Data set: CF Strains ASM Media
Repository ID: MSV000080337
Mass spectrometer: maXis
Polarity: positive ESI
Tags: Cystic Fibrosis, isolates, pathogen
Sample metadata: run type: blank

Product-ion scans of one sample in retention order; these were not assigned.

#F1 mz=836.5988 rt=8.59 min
STRONG, 10-100%: 184.071, 185.078, 256.958, 817.597, 836.602 | WEAK, 0-10%: 69.936, 86.096, 106.002, 138.059, 179.815, 204.094, 297.215, 364.963, 368.194, 390.261, 437.106, 525.361, 532.883, 536.436, 553.253, 575.454, 580.055, 589.540, 605.560, 648.635, 678.471, 689.344, 708.948, 718.502, 719.519, 779.575, 800.572, 808.013, 818.586, 819.564, 833.665

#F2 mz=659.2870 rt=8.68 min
STRONG, 10-100%: 639.310, 659.286 | WEAK, 0-10%: 104.105, 136.062, 147.114, 149.126, 154.967, 158.970, 173.064, 184.073, 197.051, 197.160, 200.977, 240.239, 242.286, 252.156, 262.259, 264.271, 271.209, 279.113, 303.129, 311.203, 343.196, 345.313, 369.347, 375.331, 379.281, 393.086, 409.487, 433.324, 466.759, 492.962, 516.537, 543.364, 583.243, 584.240

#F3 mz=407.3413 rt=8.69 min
STRONG, 10-100%: 184.071, 195.092, 264.271, 407.341 | WEAK, 0-10%: 82.068, 86.096, 135.090, 161.031, 182.083, 183.091, 185.075, 209.103, 217.109, 218.106, 257.896, 258.030, 264.992, 265.271, 267.227, 293.297, 296.263, 307.215, 320.929, 331.260, 405.250, 405.322, 405.707

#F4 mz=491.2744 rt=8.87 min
STRONG, 10-100%: 267.024, 267.059, 268.034, 270.019, 323.086, 324.083, 325.085, 379.150, 380.157 | WEAK, 0-10%: 88.044, 90.073, 109.104, 121.094, 136.085, 172.985, 191.845, 198.995, 201.183, 249.016, 249.075, 251.037, 266.941, 283.266, 284.821, 305.086, 337.281, 353.252, 361.126, 363.173, 366.031, 369.339, 373.097, 377.081, 379.211, 383.185, 408.329

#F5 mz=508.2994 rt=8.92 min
STRONG, 10-100%: 267.025, 268.032, 323.087, 324.089, 379.148, 435.222 | WEAK, 0-10%: 44.943, 111.042, 115.970, 124.917, 165.098, 166.103, 170.991, 172.985, 185.078, 190.987, 197.081, 227.104, 233.035, 255.234, 262.107, 266.941, 269.028, 269.079, 283.283, 320.928, 326.076, 380.149, 381.149, 393.330, 404.322, 427.213, 436.242, 442.145, 445.398, 490.339

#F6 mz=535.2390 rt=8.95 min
STRONG, 10-100%: 163.147, 242.286, 253.097, 280.199, 282.270, 282.296, 283.260, 366.382, 397.366, 397.448, 432.190, 443.232, 486.328, 497.278, 535.236 | WEAK, 0-10%: 94.933, 133.085, 173.074, 251.139, 253.180, 313.203, 335.207, 343.177, 381.149, 381.343, 384.349, 393.247, 399.226, 406.086, 415.267, 425.341, 441.204, 473.340, 497.354, 519.626, 533.314

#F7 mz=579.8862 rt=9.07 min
STRONG, 10-100%: 70.938, 81.068, 87.042, 101.057, 102.092, 104.109, 111.119, 133.055, 146.026, 157.125, 175.128, 184.071, 209.112, 223.146, 254.919, 295.104, 307.020, 311.302, 328.318, 339.194, 342.140, 367.691, 368.348, 368.400, 369.355, 397.364, 412.098, 436.292, 477.388, 502.412, 561.039, 576.422, 577.422 | WEAK, 0-10%: 108.031, 205.141, 439.378

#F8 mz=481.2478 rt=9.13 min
STRONG, 10-100%: 81.068, 84.041, 98.097, 99.028, 107.085, 134.041, 166.085, 171.113, 181.134, 185.884, 244.134, 249.116, 255.259, 275.145, 322.115, 322.336, 328.079, 328.276, 336.337, 351.196, 361.160, 380.408, 382.364, 466.312, 481.247 | WEAK, 0-10%: 121.059, 168.076, 210.084, 239.134, 297.101, 309.260, 325.205, 425.176, 426.188, 427.180, 446.254

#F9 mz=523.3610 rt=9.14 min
STRONG, 10-100%: 108.085, 124.088, 151.111, 156.943, 163.114, 227.035, 243.032, 245.138, 264.213, 275.082, 293.082, 293.150, 313.303, 378.282, 379.300, 394.339, 405.210, 407.329, 444.962, 481.245, 481.383, 482.250, 521.392, 523.369 | WEAK, 0-10%: 164.906, 171.001, 179.104, 197.075, 209.086, 211.094, 333.281, 381.289, 386.191, 458.366, 492.326, 506.340

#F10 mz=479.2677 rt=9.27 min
STRONG, 10-100%: 168.112, 198.160, 363.294, 479.268 | WEAK, 0-10%: 117.068, 121.011, 133.099, 135.115, 188.021, 189.129, 194.021, 243.913, 271.261, 275.277, 283.206, 307.121, 307.190, 316.019, 316.857, 322.851, 327.162, 342.309, 346.884, 363.798, 372.244, 391.243, 403.199, 403.231, 419.149, 422.309, 431.401, 434.479, 460.394, 476.376, 477.292, 477.374

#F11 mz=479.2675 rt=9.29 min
STRONG, 10-100%: 84.095, 97.029, 121.103, 125.066, 143.955, 163.073, 167.178, 179.120, 226.209, 227.203, 242.847, 276.155, 284.780, 289.229, 326.303, 387.184, 403.375, 409.225, 479.266 | WEAK, 0-10%: 125.019, 150.026, 184.988, 199.048, 280.296, 289.296, 293.341, 323.179, 331.194, 338.194, 343.221, 349.169, 350.325, 395.782, 439.303, 441.292, 475.054

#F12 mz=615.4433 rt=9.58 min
STRONG, 10-100%: 101.068, 123.115, 147.128, 173.118, 189.165, 242.299, 286.151, 469.352, 615.445 | WEAK, 0-10%: 115.075, 143.076, 185.075, 211.129, 223.096, 231.145, 268.176, 284.271, 304.195, 311.203, 311.287, 312.298, 315.281, 353.237, 356.075, 357.002, 397.754, 404.402, 431.092, 466.128, 517.544, 556.922, 573.348, 600.220, 612.441, 613.353, 613.506

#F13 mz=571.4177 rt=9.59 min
STRONG, 10-100%: 89.059, 109.102, 116.016, 143.948, 156.958, 159.050, 164.101, 169.117, 190.905, 235.991, 249.157, 279.192, 283.266, 285.327, 300.280, 305.138, 311.296, 312.321, 363.260, 387.255, 397.144, 403.201, 403.239, 459.260, 511.336, 531.345, 533.470, 569.396, 569.444, 571.419 | WEAK, 0-10%: 98.097, 237.235, 242.299, 307.208, 329.236, 440.700

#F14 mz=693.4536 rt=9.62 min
STRONG, 10-100%: 211.093, 409.253, 437.209, 505.347, 506.355, 690.494, 691.510, 693.453 | WEAK, 0-10%: 90.972, 97.886, 117.096, 125.092, 180.974, 203.127, 211.057, 211.129, 228.130, 231.154, 264.275, 268.140, 307.211, 309.279, 312.295, 333.238, 335.295, 391.739, 413.208, 424.333, 484.397, 507.354, 536.493, 601.511, 657.257, 689.432, 690.452, 691.312

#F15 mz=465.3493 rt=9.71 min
STRONG, 10-100%: 135.111, 136.106, 173.006, 176.002, 181.079, 185.129, 206.147, 215.063, 215.180, 220.077, 230.097, 233.159, 239.140, 261.223, 304.111, 336.362, 369.286, 377.295, 378.298, 379.122, 380.300, 381.234, 381.669, 405.287, 423.302, 423.329, 443.370, 450.164, 462.436, 463.282, 463.336 | WEAK, 0-10%: 105.078, 353.166, 369.347, 377.382, 417.332

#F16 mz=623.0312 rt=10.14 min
STRONG, 10-100%: 125.991, 331.956, 351.957, 393.969, 415.975, 455.988, 475.994, 477.988, 540.005, 540.076, 558.015, 623.030 | WEAK, 0-10%: 168.008, 208.965, 228.969, 274.936, 288.904, 289.938, 309.956, 332.994, 333.952, 353.953, 354.936, 391.970, 392.035, 395.969, 413.979, 456.999, 457.984, 478.984, 508.987, 541.016, 542.011, 559.016, 574.367, 579.354

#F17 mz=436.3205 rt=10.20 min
STRONG, 10-100%: 436.321 | WEAK, 0-10%: 107.089, 118.073, 166.983, 182.080, 184.892, 195.992, 211.987, 214.033, 215.980, 229.001, 230.986, 248.201, 267.100, 268.137, 309.326, 321.206, 323.330, 332.222, 336.315, 348.159, 355.175, 363.279, 369.057, 375.365, 378.136, 380.255, 389.311, 393.354, 394.312, 397.227, 411.238, 420.281, 421.296, 433.359, 434.341

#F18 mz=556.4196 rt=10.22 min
STRONG, 10-100%: 87.041, 121.958, 123.116, 124.111, 133.084, 149.133, 156.135, 167.106, 184.929, 224.246, 242.140, 274.164, 280.266, 283.262, 284.268, 285.267, 356.063, 357.148, 427.242, 437.264, 536.525, 552.633, 554.443, 556.426 | WEAK, 0-10%: 124.999, 149.041, 177.125, 184.888, 225.069, 245.228, 255.056, 268.300, 357.322, 439.386, 502.443, 554.565

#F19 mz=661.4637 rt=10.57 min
STRONG, 10-100%: 109.100, 124.088, 173.121, 195.100, 266.285, 273.900, 308.292, 384.241, 405.226, 467.383, 489.362, 607.378, 661.465 | WEAK, 0-10%: 87.041, 101.058, 111.119, 158.151, 247.118, 264.269, 272.195, 284.814, 291.173, 291.210, 292.300, 345.132, 406.215, 451.371, 482.789, 490.366, 496.269, 545.437, 575.377, 618.370, 619.393, 624.529, 659.323

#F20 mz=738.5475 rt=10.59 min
STRONG, 10-100%: 735.449, 736.455, 738.548 | WEAK, 0-10%: 164.010, 184.073, 203.136, 259.132, 282.250, 299.174, 308.282, 330.749, 337.274, 343.210, 354.946, 398.980, 399.273, 431.344, 453.320, 484.375, 547.486, 569.304, 573.433, 575.506, 580.107, 593.024, 594.492, 610.407, 611.006, 621.517, 628.390, 631.408, 680.426, 691.254, 731.271, 736.489, 736.619

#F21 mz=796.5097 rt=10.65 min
STRONG, 10-100%: 87.042, 109.102, 111.080, 117.088, 125.073, 157.118, 175.128, 185.154, 189.066, 203.132, 244.177, 247.122, 265.271, 272.258, 279.199, 297.280, 301.007, 305.163, 341.298, 489.376, 503.300, 588.999, 596.384, 608.416, 615.482, 659.609, 675.619, 676.621, 681.371, 735.455, 738.547, 739.547, 740.563, 779.497, 793.494, 794.493

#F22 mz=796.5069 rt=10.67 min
STRONG, 10-100%: 175.120, 184.071, 233.178, 250.253, 319.211, 626.474, 630.485, 661.678, 698.620, 738.545, 739.550, 740.542, 793.488, 794.492 | WEAK, 0-10%: 131.036, 145.081, 184.891, 185.129, 217.144, 227.197, 261.252, 295.158, 348.193, 457.049, 469.322, 483.300, 493.240, 495.154, 519.386, 559.506, 613.479, 661.765, 683.495, 706.289, 735.476, 741.553

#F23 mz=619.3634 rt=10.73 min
STRONG, 10-100%: 177.125, 184.983, 195.055, 218.914, 245.932, 246.911, 247.928, 264.274, 269.939, 270.983, 282.824, 287.952, 291.929, 306.947, 316.132, 351.964, 358.091, 366.247, 373.967, 393.973, 394.966, 413.985, 415.978, 457.983, 475.992, 477.994, 478.991, 479.388, 511.257, 530.984, 540.007, 541.038, 558.014, 561.387, 573.347, 619.369

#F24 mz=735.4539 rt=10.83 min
STRONG, 10-100%: 106.962, 131.027, 157.126, 158.128, 176.139, 177.117, 184.070, 232.146, 233.168, 269.258, 283.075, 306.202, 336.358, 367.268, 369.343, 380.943, 385.188, 388.868, 415.202, 415.235, 420.982, 443.332, 471.367, 488.321, 529.405, 543.331, 561.345, 573.486, 582.989, 617.525, 645.159, 689.390, 697.010, 732.374, 733.477, 735.446

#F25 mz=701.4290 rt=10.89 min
STRONG, 10-100%: 264.268, 264.309, 265.267, 282.279, 502.500, 520.514, 682.560, 683.599, 701.434 | WEAK, 0-10%: 115.075, 177.112, 187.095, 228.205, 233.184, 242.286, 252.275, 256.257, 267.285, 273.206, 313.179, 355.059, 361.240, 417.267, 490.500, 500.222, 502.836, 504.509, 505.509, 521.499, 531.750, 564.321, 568.869, 605.526, 606.546, 645.356, 699.464

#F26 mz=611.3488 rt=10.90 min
STRONG, 10-100%: 313.179, 313.232, 314.182, 553.390, 554.392, 609.335, 609.422 | WEAK, 0-10%: 87.041, 99.078, 124.937, 143.915, 177.130, 207.207, 211.175, 263.200, 265.200, 271.245, 274.928, 282.282, 283.259, 315.184, 325.320, 327.337, 340.223, 355.115, 399.246, 425.378, 429.290, 429.373, 443.283, 460.284, 501.432, 507.388, 555.396, 608.481, 609.225

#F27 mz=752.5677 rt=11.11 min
STRONG, 10-100%: 79.056, 99.080, 110.072, 175.038, 175.136, 206.919, 255.154, 263.116, 277.253, 313.184, 330.146, 331.259, 345.150, 401.135, 458.282, 471.333, 509.212, 615.496, 631.414, 633.503, 653.553, 663.049, 704.406, 709.392, 712.175, 748.487, 750.587, 752.562 | WEAK, 0-10%: 184.073, 456.250, 523.390, 553.383, 581.416, 614.477, 750.542, 750.626

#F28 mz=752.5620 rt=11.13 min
STRONG, 10-100%: 87.045, 101.092, 117.090, 128.117, 184.070, 261.168, 306.000, 334.742, 591.447, 614.890, 656.572, 749.543, 752.563 | WEAK, 0-10%: 145.083, 233.907, 264.271, 278.983, 279.080, 283.196, 372.256, 457.967, 471.344, 485.904, 492.066, 513.257, 515.326, 553.396, 609.337, 621.409, 633.578, 686.559, 691.516, 695.379, 711.528, 749.505, 750.542

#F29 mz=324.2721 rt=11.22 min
STRONG, 10-100%: 90.976, 99.013, 105.066, 112.022, 128.049, 131.075, 190.046, 231.190, 235.216, 278.038, 299.168, 308.031, 322.262, 324.273 | WEAK, 0-10%: 100.977, 168.092, 186.055, 210.131, 222.129, 263.164

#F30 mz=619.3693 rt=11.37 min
STRONG, 10-100%: 120.001, 123.042, 145.999, 163.149, 186.959, 191.028, 206.890, 248.975, 287.952, 311.982, 331.006, 331.075, 332.938, 335.160, 337.241, 351.964, 353.237, 358.170, 373.967, 394.987, 395.965, 412.957, 417.360, 420.460, 455.988, 457.979, 458.030, 477.985, 490.484, 540.006, 541.017, 550.327, 558.018, 573.388, 579.327, 619.370

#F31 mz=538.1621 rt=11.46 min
STRONG, 10-100%: 95.087, 142.915, 147.065, 149.044, 152.053, 167.068, 207.033, 221.082, 236.110, 239.096, 240.092, 250.251, 262.249, 263.259, 264.016, 266.993, 281.050, 281.295, 281.335, 282.282, 283.023, 283.284, 284.290, 299.061, 299.304, 300.058, 301.059, 311.294, 344.974, 359.033, 391.161, 415.036, 417.033, 423.102, 434.703, 536.587

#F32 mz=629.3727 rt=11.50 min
STRONG, 10-100%: 629.375 | WEAK, 0-10%: 130.159, 151.106, 184.886, 202.035, 208.141, 216.926, 226.956, 230.146, 252.873, 253.272, 277.190, 296.191, 303.737, 307.170, 313.277, 314.290, 317.209, 319.217, 321.239, 325.205, 327.072, 368.305, 379.293, 389.237, 444.145, 459.261, 496.267, 496.331, 497.270, 532.286, 559.473, 561.444, 569.324, 586.613, 605.330

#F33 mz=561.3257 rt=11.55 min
STRONG, 10-100%: 109.102, 132.989, 185.890, 189.047, 192.934, 209.195, 244.830, 247.237, 264.267, 282.276, 310.312, 313.174, 362.177, 413.847, 510.986, 515.325, 516.324, 558.451, 559.377, 559.517, 561.326 | WEAK, 0-10%: 115.032, 133.080, 175.136, 195.072, 265.278, 309.330, 325.123, 333.125, 399.242, 457.275, 487.334, 559.125, 559.445, 559.675, 559.821

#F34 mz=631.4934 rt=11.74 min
STRONG, 10-100%: 95.082, 116.991, 161.016, 191.034, 214.766, 240.199, 296.191, 313.276, 319.231, 320.826, 371.241, 372.253, 373.016, 377.271, 378.376, 418.246, 419.277, 474.310, 475.320, 530.376, 530.460, 531.376, 531.436, 532.407, 586.438, 587.449, 591.491, 607.499, 631.487 | WEAK, 0-10%: 264.168, 362.196, 419.316, 458.269, 575.039, 628.505, 628.555

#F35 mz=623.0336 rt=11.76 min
STRONG, 10-100%: 115.077, 141.128, 250.873, 269.944, 330.200, 371.160, 393.970, 413.987, 434.951, 455.982, 457.985, 477.049, 477.991, 539.954, 540.006, 558.011, 619.360, 620.380, 621.359, 621.416, 623.029 | WEAK, 0-10%: 204.970, 233.184, 235.164, 235.252, 256.155, 293.208, 313.237, 331.205, 334.949, 354.952, 371.961, 385.149, 450.434, 509.454, 564.368

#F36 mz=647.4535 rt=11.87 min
STRONG, 10-100%: 111.114, 198.077, 264.276, 312.232, 479.256, 480.268, 484.367, 535.335, 535.445, 536.332, 576.493, 577.497, 591.395, 592.407, 608.418, 609.423, 610.428, 645.456, 647.444 | WEAK, 0-10%: 177.165, 216.088, 242.285, 257.133, 268.121, 277.206, 289.097, 317.236, 473.020, 502.965, 507.509, 510.433, 542.489, 561.129, 592.502, 593.394, 644.488

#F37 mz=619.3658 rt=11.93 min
STRONG, 10-100%: 117.092, 178.105, 221.128, 232.922, 238.996, 268.928, 286.951, 289.969, 291.950, 331.953, 336.955, 351.957, 354.942, 371.965, 393.969, 413.975, 414.959, 415.973, 455.986, 475.999, 477.986, 478.971, 486.999, 515.298, 516.929, 529.190, 540.009, 558.017, 559.321, 566.357, 577.372, 616.578, 617.400, 617.520, 617.578, 619.366

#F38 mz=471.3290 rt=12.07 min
STRONG, 10-100%: 90.974, 181.083, 209.135, 249.053, 251.125, 257.178, 263.006, 287.190, 293.099, 318.785, 319.794, 353.248, 372.352, 469.219, 469.300, 469.369, 471.326 | WEAK, 0-10%: 80.944, 217.197, 219.164, 307.110, 344.224, 397.837, 401.214, 405.162, 426.293, 433.005, 469.748

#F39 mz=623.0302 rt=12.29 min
STRONG, 10-100%: 143.998, 157.080, 206.898, 217.080, 268.928, 268.994, 279.073, 283.279, 289.940, 293.868, 327.270, 332.929, 333.009, 336.993, 353.943, 371.966, 394.975, 395.960, 413.978, 415.976, 455.205, 455.991, 467.665, 476.009, 477.995, 540.005, 540.090, 541.007, 542.886, 558.017, 559.023, 565.029, 603.267, 620.364, 620.627, 623.035

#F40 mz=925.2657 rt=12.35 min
STRONG, 10-100%: 203.124, 223.060, 355.066, 357.069, 371.102, 372.101, 429.088, 922.009, 922.123, 923.009 | WEAK, 0-10%: 87.043, 179.999, 216.922, 221.087, 224.068, 242.289, 284.023, 297.081, 301.055, 319.214, 352.845, 355.107, 356.085, 358.070, 373.095, 428.846, 430.081, 431.093, 445.112, 446.128, 618.103, 744.978, 774.963, 776.829, 869.698, 908.232
